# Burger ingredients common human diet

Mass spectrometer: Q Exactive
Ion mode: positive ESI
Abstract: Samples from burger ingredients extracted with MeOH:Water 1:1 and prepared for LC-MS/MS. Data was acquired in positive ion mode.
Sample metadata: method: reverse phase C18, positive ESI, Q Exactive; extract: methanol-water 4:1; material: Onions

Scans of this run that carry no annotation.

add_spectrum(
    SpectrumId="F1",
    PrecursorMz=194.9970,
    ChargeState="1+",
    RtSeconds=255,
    mass=[194.9969,145.0142,133.0144,130.0448,114.0499,113.0421,112.9669,112.0343,111.0263,101.0421,99.0264,97.0649,69.0703,58.9955],
    int=[1610,10000,262,944,2405,4050,437,1626,375,1179,1467,355,469,339]
)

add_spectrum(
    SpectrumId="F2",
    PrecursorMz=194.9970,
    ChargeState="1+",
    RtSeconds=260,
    mass=[194.9969,145.0142,130.0448,114.0499,113.0421,112.9667,112.0342,111.0264,101.0421,99.0264,97.0649,69.0703,67.0547,58.9955],
    int=[1514,10000,842,2274,4053,326,1666,465,1002,1416,243,673,228,291]
)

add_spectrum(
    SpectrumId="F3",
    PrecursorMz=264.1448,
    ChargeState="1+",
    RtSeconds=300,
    mass=[174.0223,156.0114,140.8786,132.0115,128.0165,87.0786,86.0061],
    int=[10000,931,547,1873,5010,436,2925]
)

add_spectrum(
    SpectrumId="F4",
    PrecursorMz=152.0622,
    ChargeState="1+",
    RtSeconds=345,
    mass=[152.0621,138.9803,133.9748,116.9718,115.9642,111.0204,106.0152,100.0143,97.0097,88.0044,79.0182,78.9989],
    int=[4912,1068,1198,312,2871,1348,230,656,4014,10000,272,865]
)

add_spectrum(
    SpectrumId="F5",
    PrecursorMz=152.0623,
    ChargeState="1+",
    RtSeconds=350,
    mass=[152.0622,138.9804,133.9747,116.9718,115.9642,111.0204,106.0149,100.0142,97.0097,88.0044,79.0182,78.9989],
    int=[7329,1191,1426,282,3210,1294,275,717,4368,10000,205,525]
)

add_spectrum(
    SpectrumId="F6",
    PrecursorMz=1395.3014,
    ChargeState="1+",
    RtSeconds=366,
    mass=[466.1059,465.1030,305.0560,304.0536,303.0503],
    int=[808,1459,759,3386,10000]
)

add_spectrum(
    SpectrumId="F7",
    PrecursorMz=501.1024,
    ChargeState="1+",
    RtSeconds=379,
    mass=[501.1011,339.0491,196.9923,194.9966,185.0431,156.9040,145.0147,129.0366,125.0594,113.0420,58.9727],
    int=[10000,714,1251,748,583,580,694,675,869,1349,431]
)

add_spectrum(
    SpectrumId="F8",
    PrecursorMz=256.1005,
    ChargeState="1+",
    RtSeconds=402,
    mass=[167.0858,166.0865,138.0916,120.0809],
    int=[1077,10000,785,2300]
)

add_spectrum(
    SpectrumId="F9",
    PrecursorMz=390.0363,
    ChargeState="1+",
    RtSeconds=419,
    mass=[259.9907,194.0305,178.0585,176.9864,163.0250,162.0585,145.0319,131.0524,122.0271,116.0532,115.0578,113.0420,104.9829,58.0657],
    int=[431,880,453,652,592,10000,4414,574,956,754,1537,3010,1675,1373]
)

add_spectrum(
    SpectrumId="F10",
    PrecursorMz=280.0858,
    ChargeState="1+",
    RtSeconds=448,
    mass=[235.0281,215.9205,161.0092,144.0064,142.9984,130.0448,129.0370,121.1013,113.0420,112.0342,111.0265,104.9829,101.0421,61.0112],
    int=[8506,743,2385,1581,3196,854,981,327,10000,1875,1335,2179,764,441]
)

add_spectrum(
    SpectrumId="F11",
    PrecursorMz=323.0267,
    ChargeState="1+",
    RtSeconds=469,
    mass=[174.9706,145.0140,144.0064,142.9984,129.0372,127.0211,112.0344,111.0264],
    int=[2078,217,1082,303,320,222,205,10000]
)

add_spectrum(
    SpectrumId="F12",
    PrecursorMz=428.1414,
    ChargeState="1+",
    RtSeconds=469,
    mass=[180.0389,163.0247,145.0141,131.0527,113.0420,112.0343,111.0265,74.0967],
    int=[320,201,2717,324,2324,295,256,10000]
)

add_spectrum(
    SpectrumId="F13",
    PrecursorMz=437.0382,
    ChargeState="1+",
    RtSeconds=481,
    mass=[437.0392,400.7112,348.0335,347.0269,306.9927,259.0258,217.9867,216.9789,193.8999,185.0066,158.0324,153.0345,152.0287,111.9956],
    int=[1714,511,1733,2338,4910,4897,1309,10000,493,4050,474,2583,438,1082]
)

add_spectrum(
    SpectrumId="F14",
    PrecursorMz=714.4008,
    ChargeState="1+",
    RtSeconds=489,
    mass=[385.1675,367.1571,366.1496,349.1465,348.1376,332.1442,285.0788,284.0701,271.0638,267.0681,266.0600,257.0839,245.0474,229.0528],
    int=[3640,3186,650,3550,655,834,2316,1027,660,10000,1384,465,2352,510]
)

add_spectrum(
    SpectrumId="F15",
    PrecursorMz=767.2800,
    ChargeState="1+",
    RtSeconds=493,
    mass=[647.5382,437.0383,353.2302,348.0320,347.0238,306.9931,259.0256,217.9868,216.9788,216.9579,185.0065,153.0349,111.9956,68.0669],
    int=[306,6348,1377,1094,5942,2996,4331,824,10000,623,2369,1743,603,294]
)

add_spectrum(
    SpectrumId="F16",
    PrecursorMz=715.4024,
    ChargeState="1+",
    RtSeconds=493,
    mass=[386.1707,385.1676,368.1602,367.1566,350.1504,349.1465,286.0789,285.0788,275.0566,268.0726,267.0681,246.0525,245.0473,227.0373],
    int=[1405,3672,1064,2415,867,2749,562,2452,540,1903,10000,632,5444,587]
)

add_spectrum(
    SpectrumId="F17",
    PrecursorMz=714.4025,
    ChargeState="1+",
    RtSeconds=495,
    mass=[399.1454,385.1678,384.1716,367.1575,366.1510,349.1458,348.1408,332.1426,285.0794,267.0686,266.0609,245.0473,244.0384,227.0368],
    int=[1517,7295,855,4536,1599,5298,925,1653,955,4238,894,10000,967,1547]
)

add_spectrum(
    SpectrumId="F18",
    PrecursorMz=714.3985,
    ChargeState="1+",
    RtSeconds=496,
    mass=[399.1474,398.1402,385.1677,367.1567,366.1504,349.1463,348.1395,332.1446,267.0677,263.0594,245.0475,245.0234,244.0393,227.0368],
    int=[1001,1362,7993,3752,1702,5527,920,900,2257,704,10000,683,1064,1252]
)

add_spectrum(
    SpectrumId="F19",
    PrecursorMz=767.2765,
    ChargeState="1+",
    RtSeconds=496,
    mass=[437.0380,353.2286,348.0345,347.0243,345.0892,319.2280,306.9921,276.1550,259.0260,217.9866,216.9788,185.0065,153.0345,111.9954],
    int=[4438,1467,650,3979,352,338,3071,322,2976,695,10000,1581,1252,506]
)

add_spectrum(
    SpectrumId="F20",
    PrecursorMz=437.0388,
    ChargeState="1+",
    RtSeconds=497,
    mass=[437.0376,396.4754,355.1174,348.0304,347.0220,313.0412,306.9924,259.0255,217.9872,216.9789,185.0066,153.0344,118.1100,111.9954],
    int=[786,652,630,1141,3428,598,3533,5073,1197,10000,3254,2632,583,1516]
)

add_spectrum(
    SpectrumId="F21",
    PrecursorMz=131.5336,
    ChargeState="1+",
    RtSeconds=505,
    mass=[116.9721,115.9642,113.9638,111.0203,97.0096,88.0044,87.0042,78.9991],
    int=[405,2937,493,520,4182,10000,439,484]
)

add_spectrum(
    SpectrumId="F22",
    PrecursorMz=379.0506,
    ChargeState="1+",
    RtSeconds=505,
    mass=[379.0499,306.9929,290.0446,289.0372,248.9505,217.9868,216.9789,201.0381,192.9815,185.0068,161.0088,153.0345,128.0292,111.9955],
    int=[4036,7168,2659,1790,1288,1920,5581,4541,1532,10000,2043,2195,1321,4055]
)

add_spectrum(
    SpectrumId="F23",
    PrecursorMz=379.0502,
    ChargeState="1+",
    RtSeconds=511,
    mass=[379.0503,306.9927,290.0443,289.0371,241.0327,217.9863,216.9789,201.0381,192.9814,185.0068,169.0294,153.0351,142.9981,111.9956],
    int=[1570,5396,1367,2129,439,1643,10000,3025,425,6133,701,1555,443,1901]
)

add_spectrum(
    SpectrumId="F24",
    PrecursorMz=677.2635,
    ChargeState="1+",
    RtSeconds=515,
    mass=[573.9689,353.2305,347.0244,257.0099,185.0071,168.9316,111.9959],
    int=[687,10000,5054,5732,2800,476,535]
)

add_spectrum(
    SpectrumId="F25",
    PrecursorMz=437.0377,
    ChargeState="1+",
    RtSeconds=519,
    mass=[437.0373,348.0323,347.0661,347.0241,332.0835,306.9934,259.0254,216.9789,185.0066,175.7858,169.0300,153.0345,111.9953],
    int=[1113,783,453,6650,472,959,3093,10000,2769,256,384,1516,995]
)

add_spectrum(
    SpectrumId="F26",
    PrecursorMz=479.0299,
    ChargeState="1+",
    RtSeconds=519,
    mass=[466.7304,366.9950,317.0683,307.2832,305.0114,302.0424,277.0166,198.9944,184.9731,145.0141,113.0420,112.0341,111.0258,79.0545],
    int=[262,3708,462,828,2808,2551,455,261,362,6758,10000,2146,413,418]
)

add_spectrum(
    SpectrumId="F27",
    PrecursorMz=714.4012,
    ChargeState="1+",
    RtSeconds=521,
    mass=[385.1676,384.1621,367.1572,366.1490,349.1468,332.1440,285.0799,284.0709,271.0625,267.0683,266.0596,257.0838,254.0599,55.9350],
    int=[10000,2085,1543,1655,846,1251,1836,4255,1080,6201,3567,892,940,747]
)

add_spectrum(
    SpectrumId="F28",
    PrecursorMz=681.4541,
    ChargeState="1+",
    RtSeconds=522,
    mass=[353.2298,352.2181,351.2147,271.1155],
    int=[10000,1376,1250,216]
)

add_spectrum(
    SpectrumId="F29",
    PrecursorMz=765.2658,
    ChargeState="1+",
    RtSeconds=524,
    mass=[759.4405,551.2000,437.0374,348.0307,347.0241,341.9478,306.9937,259.0264,216.9791,185.0065,153.0342,106.0120],
    int=[632,594,4548,1013,6938,557,818,3086,10000,1290,775,532]
)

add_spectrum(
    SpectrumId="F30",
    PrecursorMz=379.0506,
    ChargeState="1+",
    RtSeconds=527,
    mass=[379.0499,306.9929,290.0445,289.0366,217.9866,216.9789,201.0380,192.9814,185.0067,153.0349,152.0269,128.0290,111.9953,97.0649],
    int=[1794,3066,1522,3550,1099,10000,2245,994,5488,1189,428,529,1544,438]
)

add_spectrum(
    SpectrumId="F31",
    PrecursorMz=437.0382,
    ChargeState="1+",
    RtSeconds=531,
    mass=[437.0380,378.3693,347.0238,314.9688,306.9935,259.0260,217.9878,216.9789,185.0065,169.1734,153.0494,153.0348,120.0533,98.1095],
    int=[817,479,4692,529,2018,3818,595,10000,1727,412,366,2454,452,402]
)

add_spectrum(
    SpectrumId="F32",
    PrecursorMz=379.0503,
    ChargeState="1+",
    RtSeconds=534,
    mass=[379.0514,306.9932,290.0448,289.0364,248.9509,217.9866,216.9789,201.0381,192.9825,185.0067,153.0350,144.9751,128.0283,111.9953],
    int=[1686,3679,1229,3545,605,1190,10000,2620,438,6250,1082,392,528,2012]
)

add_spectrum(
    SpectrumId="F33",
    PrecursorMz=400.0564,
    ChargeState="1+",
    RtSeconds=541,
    mass=[264.9845,182.0216,160.0012,158.9935,151.0577,144.0060,142.9984,130.9986,129.0369,127.0213,113.0422,112.0341,111.0263,74.0967],
    int=[2566,424,10000,3220,1475,1101,9478,804,451,2725,718,2734,629,6318]
)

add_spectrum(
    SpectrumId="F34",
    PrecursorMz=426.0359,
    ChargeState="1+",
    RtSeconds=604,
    mass=[336.0218,263.0106,230.0298,212.0205,199.0663,198.0584,184.0433,181.0560,180.0482,157.0195,156.0117,152.0531,113.0427,69.0702],
    int=[7739,6045,796,378,10000,5137,419,890,415,1642,406,1783,386,426]
)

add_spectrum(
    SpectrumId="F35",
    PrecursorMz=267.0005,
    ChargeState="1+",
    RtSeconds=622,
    mass=[192.9814,174.9709,161.0091,144.0062,142.9985,136.9548,130.9986,113.0421,112.0342,111.0264,104.9829,103.9750,99.0264,73.0109],
    int=[1043,604,10000,4851,9634,751,1274,1941,5981,3794,1229,1239,640,3291]
)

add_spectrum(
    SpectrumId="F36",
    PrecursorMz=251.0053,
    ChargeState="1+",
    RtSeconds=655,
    mass=[251.0054,176.9862,145.0141,114.0499,113.0420,104.9828,99.0264],
    int=[905,1892,578,1070,10000,272,276]
)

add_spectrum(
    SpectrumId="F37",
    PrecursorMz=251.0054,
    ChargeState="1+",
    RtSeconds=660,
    mass=[251.0054,176.9862,145.0141,133.0649,114.0499,113.0420,104.9828,99.0264],
    int=[854,2156,562,282,1072,10000,364,314]
)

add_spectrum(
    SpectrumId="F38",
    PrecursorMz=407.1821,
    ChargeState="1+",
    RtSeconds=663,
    mass=[407.1823,319.2252,315.6876,297.1280,286.0450,266.3306,225.7862,160.1698,142.8119,113.0424,100.0184,75.0067,73.0109,69.0703],
    int=[10000,808,448,1081,558,475,510,417,495,1003,464,601,1477,407]
)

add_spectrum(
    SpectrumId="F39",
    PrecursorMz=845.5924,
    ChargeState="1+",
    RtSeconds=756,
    mass=[621.9117,441.2973,427.2827,218.0275,59.0497],
    int=[503,10000,8848,478,1388]
)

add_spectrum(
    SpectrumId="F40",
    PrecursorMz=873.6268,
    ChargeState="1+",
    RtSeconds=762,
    mass=[819.7004,677.6855,623.8602,584.1786,455.3132,441.2979,315.1567,300.1620,59.0499,57.0342,50.9366],
    int=[663,624,627,684,9883,10000,746,578,2142,651,414]
)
